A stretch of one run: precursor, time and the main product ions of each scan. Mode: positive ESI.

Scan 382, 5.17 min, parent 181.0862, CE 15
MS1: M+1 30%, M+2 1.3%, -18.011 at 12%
100.982 | 33
107.076 | 40
120.079 | 33
121.088 | 31
121.101 | 24
122.036 | 19
128.061 | 100
130.068 | 19
136.052 | 26
148.054 | 21
152.065 | 24
153.072 | 22
165.072 | 46
168.992 | 32

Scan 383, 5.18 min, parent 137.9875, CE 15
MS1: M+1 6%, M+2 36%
100.585 | 85
115.056 | 100

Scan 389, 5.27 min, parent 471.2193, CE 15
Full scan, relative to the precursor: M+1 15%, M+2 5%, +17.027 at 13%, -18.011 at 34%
159.116 | 85
173.132 | 63
179.038 | 58
185.135 | 50
213.085 | 60
216.006 | 52
216.065 | 87
258.273 | 54
277.175 | 73
280.063 | 75
296.223 | 60
298.130 | 100
354.918 | 46
391.202 | 56
393.757 | 75
409.971 | 54
429.202 | 50
457.523 | 58

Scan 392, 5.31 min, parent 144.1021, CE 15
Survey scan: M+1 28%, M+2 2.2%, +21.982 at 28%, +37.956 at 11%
118.940 | 19
128.062 | 39
129.070 | 48
144.105 | 100

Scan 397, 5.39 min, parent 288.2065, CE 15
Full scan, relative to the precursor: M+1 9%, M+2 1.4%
105.069 | 13
108.082 | 11
125.095 | 12
126.101 | 15
140.019 | 10
144.103 | 47
145.106 | 100
147.111 | 12
159.051 | 14
159.093 | 11
161.111 | 9
203.074 | 9
212.870 | 16
215.146 | 11
228.132 | 29
256.801 | 11
288.204 | 16
288.210 | 24

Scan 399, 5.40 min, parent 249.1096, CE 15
109.075 | 11
121.106 | 16
130.898 | 13
132.905 | 59
134.030 | 9
135.961 | 20
149.907 | 100
150.917 | 13
151.924 | 20
159.083 | 17
167.056 | 10
167.918 | 80
175.062 | 12
181.915 | 14
185.928 | 14
190.932 | 14
225.831 | 11
231.067 | 13

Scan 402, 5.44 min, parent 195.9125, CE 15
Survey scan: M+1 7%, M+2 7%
103.114 | 26
117.934 | 22
118.920 | 32
128.062 | 54
138.078 | 32
139.169 | 31
140.961 | 100
153.100 | 25
165.069 | 35

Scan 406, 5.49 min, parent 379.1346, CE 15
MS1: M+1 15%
102.859 | 17
104.121 | 16
107.087 | 15
107.989 | 15
134.991 | 14
161.079 | 13
173.819 | 18
184.988 | 20
210.094 | 17
216.077 | 19
217.080 | 24
291.026 | 20
308.751 | 13
311.227 | 17
329.901 | 13
350.886 | 13
368.050 | 14
379.135 | 100

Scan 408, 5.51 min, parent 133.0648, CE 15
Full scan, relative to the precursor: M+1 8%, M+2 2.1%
133.067 | 100

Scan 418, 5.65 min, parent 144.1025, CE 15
115.055 | 56
116.061 | 49
117.071 | 35
144.103 | 100

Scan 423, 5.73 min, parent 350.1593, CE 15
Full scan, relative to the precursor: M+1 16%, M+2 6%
111.043 | 64
116.062 | 85
125.022 | 100
132.054 | 93
132.086 | 78
144.091 | 76
147.010 | 56
147.120 | 60
160.076 | 71
190.050 | 56
201.023 | 51
217.866 | 56
245.819 | 55
264.080 | 64
290.068 | 58
291.139 | 100
296.047 | 60
325.143 | 60

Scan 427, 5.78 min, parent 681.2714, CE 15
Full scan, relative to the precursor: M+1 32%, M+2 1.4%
119.011 | 4
185.044 | 5
203.054 | 2
260.735 | 9
297.034 | 2
333.080 | 3
361.074 | 100
362.073 | 2
362.081 | 4
363.075 | 4
433.913 | 3
520.218 | 3
561.492 | 2
664.096 | 3
681.266 | 28
681.280 | 17

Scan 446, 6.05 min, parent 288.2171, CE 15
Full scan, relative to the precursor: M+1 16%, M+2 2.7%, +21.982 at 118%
103.860 | 68
104.043 | 30
123.041 | 38
124.030 | 37
129.070 | 38
144.101 | 85
159.070 | 44
177.970 | 56
181.107 | 33
185.921 | 34
207.085 | 39
209.987 | 71
229.142 | 38
231.117 | 41
236.015 | 37
238.241 | 62
274.144 | 34
288.214 | 100

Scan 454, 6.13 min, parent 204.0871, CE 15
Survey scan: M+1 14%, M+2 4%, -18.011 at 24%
103.057 | 43
105.067 | 43
107.051 | 43
108.079 | 55
117.067 | 45
128.059 | 77
131.050 | 77
132.055 | 100
135.079 | 86
138.058 | 73
145.103 | 45
147.025 | 48
160.051 | 52
163.113 | 55
177.094 | 75
179.068 | 80
191.085 | 70
201.061 | 89

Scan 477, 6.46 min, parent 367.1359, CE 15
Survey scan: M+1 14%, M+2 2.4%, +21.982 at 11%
114.057 | 33
128.063 | 55
137.061 | 48
144.056 | 64
147.121 | 32
147.996 | 39
160.051 | 40
168.102 | 38
170.110 | 32
188.046 | 33
203.069 | 68
204.076 | 34
206.995 | 30
213.053 | 40
253.024 | 38
261.073 | 32
281.073 | 56
367.134 | 100

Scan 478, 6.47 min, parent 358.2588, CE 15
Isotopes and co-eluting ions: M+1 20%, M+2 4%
130.870 | 33
146.110 | 16
149.099 | 17
155.001 | 38
157.024 | 15
161.129 | 17
164.122 | 16
165.110 | 100
183.009 | 15
194.081 | 15
216.101 | 18
281.164 | 21
284.187 | 15
301.035 | 19
317.183 | 44
325.133 | 22
329.056 | 20
358.262 | 49

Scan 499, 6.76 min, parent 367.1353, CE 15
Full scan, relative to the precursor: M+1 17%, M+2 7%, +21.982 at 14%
107.085 | 12
136.992 | 23
140.156 | 19
144.979 | 11
145.098 | 13
155.085 | 12
156.979 | 11
164.992 | 11
165.915 | 100
180.107 | 12
181.102 | 13
191.048 | 11
197.134 | 11
255.093 | 16
276.142 | 24
329.090 | 12
349.197 | 20
352.288 | 11

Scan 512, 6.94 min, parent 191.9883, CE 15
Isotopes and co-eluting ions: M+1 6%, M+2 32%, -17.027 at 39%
105.877 | 57
111.002 | 100
113.950 | 60
116.059 | 48
121.067 | 40
129.072 | 67
130.064 | 50
135.044 | 73
140.059 | 57
144.944 | 71
149.094 | 38
150.045 | 50
152.067 | 69
153.072 | 43
154.012 | 36
178.068 | 38
178.079 | 88
189.147 | 81

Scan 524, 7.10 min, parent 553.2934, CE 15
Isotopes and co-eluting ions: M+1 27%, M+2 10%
115.035 | 11
126.076 | 23
181.103 | 10
204.118 | 19
208.009 | 10
254.205 | 9
299.166 | 10
378.272 | 11
379.238 | 11
381.151 | 17
401.133 | 10
435.187 | 12
493.277 | 9
498.322 | 11
511.225 | 100
512.231 | 39
553.286 | 16
553.297 | 39

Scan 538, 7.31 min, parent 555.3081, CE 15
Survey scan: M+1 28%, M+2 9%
107.087 | 12
119.084 | 53
168.106 | 22
203.184 | 11
237.059 | 12
262.064 | 12
333.210 | 17
342.135 | 11
347.224 | 12
381.267 | 15
383.218 | 16
486.255 | 15
490.250 | 12
508.216 | 11
512.944 | 15
516.287 | 11
516.622 | 13
555.309 | 100

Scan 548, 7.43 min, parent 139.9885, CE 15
100.957 | 13
115.040 | 6
115.704 | 8
116.458 | 100
128.063 | 14

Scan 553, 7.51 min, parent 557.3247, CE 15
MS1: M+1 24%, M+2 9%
101.021 | 14
121.059 | 23
242.138 | 22
275.233 | 16
336.227 | 22
361.225 | 16
381.260 | 20
418.225 | 13
418.252 | 19
438.115 | 16
438.284 | 18
438.296 | 100
438.305 | 85
439.306 | 34
460.278 | 54
467.827 | 19
510.759 | 21
557.321 | 75

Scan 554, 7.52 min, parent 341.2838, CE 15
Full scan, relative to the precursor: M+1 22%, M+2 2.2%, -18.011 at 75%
105.071 | 74
117.072 | 84
123.979 | 49
135.031 | 72
145.100 | 47
156.887 | 48
162.108 | 51
175.020 | 49
192.835 | 72
193.969 | 79
219.077 | 60
227.177 | 51
235.084 | 63
240.239 | 72
241.037 | 100
246.197 | 72
296.204 | 49
310.319 | 77

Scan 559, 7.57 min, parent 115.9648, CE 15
115.055 | 100

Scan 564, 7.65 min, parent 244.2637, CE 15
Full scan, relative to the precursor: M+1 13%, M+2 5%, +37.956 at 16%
120.082 | 48
129.070 | 54
147.901 | 46
150.077 | 56
152.992 | 49
162.136 | 73
173.060 | 100
185.107 | 51
199.110 | 41
202.131 | 39
244.262 | 34

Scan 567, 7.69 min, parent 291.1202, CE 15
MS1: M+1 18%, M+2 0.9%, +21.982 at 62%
123.012 | 98
131.087 | 52
133.098 | 61
138.992 | 48
142.165 | 52
146.055 | 45
147.016 | 74
148.078 | 50
167.086 | 48
172.121 | 52
181.990 | 48
192.038 | 47
209.164 | 57
216.243 | 52
240.894 | 60
269.722 | 100
274.139 | 64
289.196 | 62

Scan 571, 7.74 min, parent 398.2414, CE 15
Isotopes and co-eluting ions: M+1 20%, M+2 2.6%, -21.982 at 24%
159.894 | 1
398.241 | 100

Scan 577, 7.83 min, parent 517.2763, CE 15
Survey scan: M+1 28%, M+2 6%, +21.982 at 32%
119.040 | 29
186.929 | 26
206.049 | 30
239.008 | 29
242.052 | 29
249.107 | 46
280.131 | 35
341.245 | 100
342.245 | 34
343.167 | 28
427.332 | 55
434.503 | 48
463.775 | 31
472.469 | 45
475.244 | 36
513.626 | 42
514.083 | 33
517.278 | 29

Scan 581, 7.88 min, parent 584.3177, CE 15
153.932 | 10
228.804 | 14
254.022 | 11
270.979 | 11
338.042 | 12
352.741 | 23
398.254 | 11
405.981 | 13
413.841 | 15
437.367 | 11
458.464 | 11
464.907 | 16
477.383 | 12
514.921 | 15
546.074 | 10
552.040 | 12
582.719 | 11
584.320 | 100

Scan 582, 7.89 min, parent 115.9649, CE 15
112.140 | 100

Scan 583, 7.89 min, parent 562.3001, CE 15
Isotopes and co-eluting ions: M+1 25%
139.986 | 30
157.087 | 32
160.023 | 38
216.921 | 42
220.175 | 31
224.031 | 40
262.068 | 26
279.892 | 31
300.073 | 51
323.281 | 44
359.199 | 32
363.764 | 28
366.160 | 46
375.374 | 49
515.155 | 28
527.357 | 35
534.693 | 59
562.300 | 100

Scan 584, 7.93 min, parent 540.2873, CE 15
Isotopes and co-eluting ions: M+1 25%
142.007 | 5
229.154 | 3
256.137 | 5
318.348 | 4
347.169 | 3
351.137 | 3
356.154 | 2
365.299 | 4
368.242 | 4
391.198 | 4
399.393 | 2
407.201 | 2
444.242 | 2
453.210 | 3
523.250 | 4
524.270 | 4
524.289 | 3
540.291 | 100

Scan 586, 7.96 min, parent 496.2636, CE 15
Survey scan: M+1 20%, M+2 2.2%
117.027 | 10
277.077 | 14
293.841 | 11
328.238 | 8
356.690 | 8
392.263 | 7
392.316 | 8
396.753 | 12
418.131 | 7
435.098 | 8
435.273 | 9
457.217 | 9
458.309 | 9
470.496 | 7
478.726 | 9
491.771 | 9
493.981 | 13
496.260 | 100

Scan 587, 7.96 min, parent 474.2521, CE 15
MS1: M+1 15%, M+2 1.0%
193.776 | 10
229.078 | 14
235.117 | 10
310.228 | 15
317.227 | 12
319.174 | 12
325.107 | 15
335.678 | 20
337.159 | 14
339.982 | 10
344.308 | 19
359.300 | 11
390.260 | 20
390.428 | 13
433.849 | 17
446.468 | 15
462.765 | 10
474.252 | 100

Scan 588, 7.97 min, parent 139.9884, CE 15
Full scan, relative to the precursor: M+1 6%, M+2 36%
106.789 | 88
116.972 | 92
117.069 | 100

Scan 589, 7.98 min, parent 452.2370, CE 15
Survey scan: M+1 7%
123.082 | 51
146.977 | 38
153.997 | 90
204.043 | 49
271.148 | 49
278.177 | 56
326.006 | 87
350.823 | 100
375.126 | 49
410.281 | 49
413.255 | 38
413.270 | 74
419.190 | 72
427.228 | 82

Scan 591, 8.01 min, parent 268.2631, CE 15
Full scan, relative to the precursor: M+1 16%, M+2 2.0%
129.892 | 25
136.911 | 28
136.933 | 26
140.122 | 32
150.177 | 33
154.964 | 22
166.025 | 100
182.032 | 38
200.047 | 26
207.981 | 36
237.962 | 22
244.079 | 27
247.188 | 31
252.989 | 31
253.170 | 28
257.118 | 22
259.791 | 23
265.704 | 42

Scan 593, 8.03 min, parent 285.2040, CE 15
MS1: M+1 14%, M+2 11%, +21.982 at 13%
115.051 | 4
131.076 | 9
137.170 | 7
148.922 | 5
152.090 | 4
156.083 | 6
176.861 | 8
182.070 | 5
183.116 | 5
189.991 | 4
204.851 | 5
215.887 | 11
227.152 | 4
240.234 | 13
243.167 | 9
243.888 | 5
254.950 | 4
285.203 | 100

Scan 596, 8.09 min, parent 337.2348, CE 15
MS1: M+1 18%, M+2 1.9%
108.867 | 15
120.965 | 9
124.876 | 8
131.914 | 10
205.925 | 10
209.142 | 10
227.990 | 10
229.249 | 11
236.818 | 13
237.833 | 10
260.896 | 12
288.812 | 8
299.978 | 10
315.838 | 9
320.188 | 39
324.851 | 11
331.387 | 44
337.234 | 100

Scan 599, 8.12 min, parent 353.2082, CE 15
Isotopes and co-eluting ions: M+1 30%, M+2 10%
123.082 | 58
155.859 | 39
162.995 | 30
167.147 | 46
185.126 | 100
210.130 | 43
210.879 | 30
242.042 | 33
255.869 | 33
294.217 | 50
309.117 | 30
339.141 | 39
339.263 | 41

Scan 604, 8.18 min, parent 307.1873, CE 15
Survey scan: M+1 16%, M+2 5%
103.055 | 14
110.059 | 17
138.060 | 13
140.071 | 11
140.893 | 10
143.075 | 18
145.080 | 11
148.026 | 100
149.129 | 12
154.976 | 9
164.103 | 23
174.795 | 9
186.880 | 18
209.877 | 10
222.907 | 12
231.082 | 15
307.184 | 32

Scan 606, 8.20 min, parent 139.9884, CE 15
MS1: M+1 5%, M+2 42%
106.045 | 46
114.855 | 27
114.866 | 26
115.951 | 29
127.024 | 28
128.150 | 46
130.941 | 62
133.902 | 43
133.950 | 100

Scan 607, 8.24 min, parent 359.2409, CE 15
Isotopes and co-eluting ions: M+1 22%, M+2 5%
273.110 | 1
276.790 | 1
344.328 | 1
359.240 | 100

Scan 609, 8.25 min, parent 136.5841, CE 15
137.071 | 100

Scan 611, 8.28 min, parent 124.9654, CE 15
100.882 | 4
102.534 | 15
103.675 | 5
104.183 | 100
106.203 | 8
109.558 | 7
109.669 | 4
114.453 | 7
114.552 | 7
116.297 | 7
117.339 | 6
118.222 | 5
118.577 | 4
121.288 | 5
123.041 | 5

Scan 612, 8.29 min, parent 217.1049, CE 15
128.061 | 52
134.057 | 58
144.093 | 100
145.098 | 47
156.112 | 45
175.084 | 58
176.094 | 39
180.830 | 74
204.084 | 61
205.193 | 55
211.069 | 39
217.102 | 61

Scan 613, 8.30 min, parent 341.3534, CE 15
109.100 | 33
119.087 | 100
123.117 | 27
154.123 | 88
168.079 | 29
177.105 | 38
196.966 | 29
207.170 | 31
267.321 | 33
323.069 | 42

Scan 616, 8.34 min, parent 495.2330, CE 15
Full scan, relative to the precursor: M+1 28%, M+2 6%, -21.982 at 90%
120.080 | 10
193.867 | 9
215.113 | 11
252.975 | 9
270.211 | 9
315.888 | 18
316.257 | 12
333.041 | 13
343.252 | 12
346.072 | 9
368.730 | 10
374.170 | 11
388.737 | 12
413.239 | 30
417.419 | 9
429.153 | 15
468.287 | 9
495.231 | 100

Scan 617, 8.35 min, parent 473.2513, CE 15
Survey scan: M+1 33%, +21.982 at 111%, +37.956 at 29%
110.879 | 38
131.086 | 60
156.980 | 52
158.099 | 35
158.994 | 46
182.952 | 83
216.841 | 50
283.131 | 77
284.844 | 56
292.796 | 37
338.795 | 38
368.187 | 44
390.096 | 38
424.301 | 100
431.315 | 52
438.146 | 40
444.479 | 38
454.317 | 50

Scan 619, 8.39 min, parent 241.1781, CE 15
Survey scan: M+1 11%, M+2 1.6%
114.092 | 100
123.119 | 43
130.902 | 57
155.061 | 66
165.071 | 83
186.129 | 63
196.087 | 66
198.100 | 66
203.055 | 69
210.094 | 83
211.014 | 43
226.136 | 77
228.097 | 43
238.134 | 63

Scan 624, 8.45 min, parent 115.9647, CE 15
106.412 | 100

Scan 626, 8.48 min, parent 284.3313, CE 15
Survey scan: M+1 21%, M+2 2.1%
117.111 | 6
136.029 | 5
151.091 | 6
178.072 | 6
181.961 | 6
186.982 | 4
200.095 | 7
202.857 | 7
215.890 | 10
224.839 | 5
249.994 | 5
257.732 | 4
259.302 | 6
260.793 | 5
266.002 | 11
269.264 | 5
280.086 | 4
284.331 | 100

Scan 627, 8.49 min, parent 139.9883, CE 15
115.054 | 100
118.490 | 81
128.585 | 87
139.988 | 87

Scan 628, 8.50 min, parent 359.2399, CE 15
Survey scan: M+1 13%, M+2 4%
164.877 | 6
182.132 | 7
184.891 | 8
188.071 | 5
192.169 | 4
213.114 | 4
224.159 | 8
288.101 | 4
302.167 | 4
304.177 | 5
317.122 | 4
318.741 | 5
330.870 | 8
359.238 | 100

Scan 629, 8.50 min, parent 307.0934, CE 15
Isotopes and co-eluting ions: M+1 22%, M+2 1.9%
135.870 | 7
178.063 | 100
203.763 | 8
210.098 | 7
238.170 | 7
262.228 | 11
268.909 | 8

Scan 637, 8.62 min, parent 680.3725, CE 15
149.065 | 4
184.894 | 4
189.850 | 5
222.161 | 4
271.152 | 4
302.173 | 6
343.770 | 5
343.831 | 5
405.927 | 4
433.799 | 10
492.101 | 5
506.695 | 4
565.898 | 9
601.692 | 4
647.340 | 7
648.076 | 5
665.665 | 5
680.370 | 100

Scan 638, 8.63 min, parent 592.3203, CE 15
105.068 | 6
148.915 | 39
184.110 | 4
184.887 | 10
213.107 | 6
258.873 | 4
301.157 | 4
338.253 | 5
341.166 | 4
383.865 | 6
431.275 | 5
432.184 | 5
432.759 | 6
434.247 | 5
435.217 | 6
491.026 | 5
521.794 | 6
592.318 | 100

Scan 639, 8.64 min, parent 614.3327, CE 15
105.069 | 3
238.905 | 1
288.154 | 1
303.177 | 1
317.108 | 1
331.171 | 2
350.985 | 1
375.202 | 1
379.241 | 1
391.198 | 1
394.724 | 1
435.218 | 1
442.686 | 1
479.247 | 1
507.275 | 1
529.583 | 1
543.178 | 1
614.333 | 100

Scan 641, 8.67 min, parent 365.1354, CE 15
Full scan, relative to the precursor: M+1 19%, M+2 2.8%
103.059 | 3
132.875 | 3
171.107 | 3
176.077 | 3
177.809 | 3
194.048 | 3
209.848 | 4
210.873 | 6
234.113 | 3
245.780 | 5
252.003 | 3
277.849 | 3
282.115 | 3
318.019 | 3
321.386 | 3
355.742 | 3
363.183 | 3
365.135 | 100

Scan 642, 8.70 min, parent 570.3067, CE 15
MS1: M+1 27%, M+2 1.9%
152.986 | 11
176.042 | 12
177.163 | 12
215.129 | 9
231.087 | 9
298.138 | 21
313.269 | 14
323.172 | 13
324.737 | 14
324.957 | 15
393.836 | 10
463.963 | 11
487.303 | 9
491.674 | 11
514.656 | 11
548.305 | 9
555.276 | 9
570.301 | 100

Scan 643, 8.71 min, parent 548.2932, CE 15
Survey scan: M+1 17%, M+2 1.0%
149.044 | 15
158.977 | 16
169.913 | 12
193.050 | 14
239.066 | 11
271.151 | 10
303.140 | 11
329.270 | 12
358.774 | 15
371.317 | 10
382.314 | 10
433.199 | 10
435.231 | 12
436.327 | 10
473.175 | 10
480.999 | 18
506.247 | 41
548.293 | 100

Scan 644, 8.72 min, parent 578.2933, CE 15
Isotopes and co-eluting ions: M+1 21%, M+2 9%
108.054 | 31
207.028 | 88
214.767 | 100
224.027 | 41
271.149 | 39
297.892 | 33
327.120 | 33
339.145 | 49
347.215 | 51
390.183 | 29
399.707 | 39
400.709 | 45
424.478 | 43
431.412 | 35
443.210 | 51
487.463 | 51
512.719 | 35
562.615 | 35

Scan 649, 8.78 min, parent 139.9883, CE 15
100.059 | 83
100.956 | 100
123.091 | 69

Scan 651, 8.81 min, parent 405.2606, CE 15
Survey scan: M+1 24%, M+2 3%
102.066 | 1
109.966 | 2
150.903 | 2
158.206 | 1
210.207 | 1
256.765 | 1
256.993 | 2
265.177 | 2
265.801 | 1
269.802 | 1
293.138 | 4
302.866 | 2
313.670 | 1
341.270 | 1
352.813 | 1
354.847 | 2
391.150 | 1
405.260 | 100

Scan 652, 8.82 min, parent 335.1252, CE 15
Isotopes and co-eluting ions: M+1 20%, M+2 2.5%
111.091 | 100
117.048 | 16
117.910 | 14
127.009 | 14
133.069 | 12
136.892 | 18
153.019 | 12
162.019 | 31
181.101 | 20
184.087 | 15
210.056 | 15
228.258 | 26
237.978 | 27
265.074 | 23
279.055 | 35
295.007 | 31
335.121 | 22
335.129 | 54

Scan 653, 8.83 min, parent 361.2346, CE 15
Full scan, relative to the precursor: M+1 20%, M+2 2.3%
156.096 | 22
173.108 | 24
198.000 | 23
219.908 | 19
243.113 | 15
261.192 | 14
263.166 | 14
268.299 | 29
273.701 | 20
281.977 | 71
285.183 | 29
292.160 | 17
298.221 | 29
302.786 | 22
351.093 | 17
361.234 | 100

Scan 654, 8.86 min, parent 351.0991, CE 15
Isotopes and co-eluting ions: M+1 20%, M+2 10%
104.994 | 31
108.044 | 40
122.973 | 51
134.099 | 71
170.999 | 27
179.073 | 27
245.224 | 100
255.125 | 53
270.244 | 29
313.215 | 33

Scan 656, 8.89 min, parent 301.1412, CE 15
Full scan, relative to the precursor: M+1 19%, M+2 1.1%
118.949 | 69
121.008 | 57
136.113 | 61
146.855 | 61
155.871 | 55
159.864 | 63
161.117 | 86
164.140 | 76
177.097 | 80
179.224 | 78
196.893 | 67
203.035 | 100
213.013 | 63
245.820 | 67
262.986 | 78
263.822 | 80
282.707 | 98
301.142 | 98

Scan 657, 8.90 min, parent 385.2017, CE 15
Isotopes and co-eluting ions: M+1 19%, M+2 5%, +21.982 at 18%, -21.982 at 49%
112.895 | 38
119.085 | 100
176.987 | 34
246.892 | 46
286.817 | 32
287.818 | 46
319.664 | 32
344.221 | 46
345.361 | 29
348.172 | 50
349.283 | 30
366.831 | 30

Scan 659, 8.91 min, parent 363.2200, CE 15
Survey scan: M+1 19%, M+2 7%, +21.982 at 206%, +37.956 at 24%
128.843 | 61
144.106 | 56
158.014 | 96
171.150 | 86
184.888 | 71
198.071 | 71
199.030 | 100
207.826 | 75
214.062 | 68
227.166 | 68
240.138 | 71
261.135 | 54
298.232 | 54

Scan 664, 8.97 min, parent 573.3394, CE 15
156.094 | 15
216.835 | 25
279.952 | 45
294.815 | 40
323.175 | 20
324.916 | 14
342.865 | 14
405.994 | 19
407.834 | 14
431.278 | 26
436.656 | 33
456.762 | 24
478.658 | 16
480.698 | 29
493.337 | 21
522.036 | 16
550.964 | 35
573.340 | 100

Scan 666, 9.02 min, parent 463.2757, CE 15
124.063 | 12
126.987 | 11
184.893 | 13
233.147 | 20
265.161 | 13
266.290 | 13
275.029 | 11
312.034 | 13
327.772 | 15
338.170 | 11
342.024 | 13
384.763 | 11
406.771 | 20
407.709 | 20
423.949 | 22
451.666 | 13
455.544 | 14
463.274 | 100

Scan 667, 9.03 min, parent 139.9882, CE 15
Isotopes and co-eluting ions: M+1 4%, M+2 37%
115.546 | 62
125.488 | 40
125.954 | 100
136.510 | 47

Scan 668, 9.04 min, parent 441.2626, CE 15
158.963 | 44
194.105 | 44
206.059 | 21
222.905 | 18
223.883 | 20
244.851 | 27
257.153 | 20
278.881 | 21
293.236 | 27
309.113 | 30
315.183 | 20
324.025 | 36
328.287 | 49
340.963 | 40
376.208 | 21
385.178 | 41
411.010 | 40
441.262 | 100

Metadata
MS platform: Waters SYNAPT G2-S
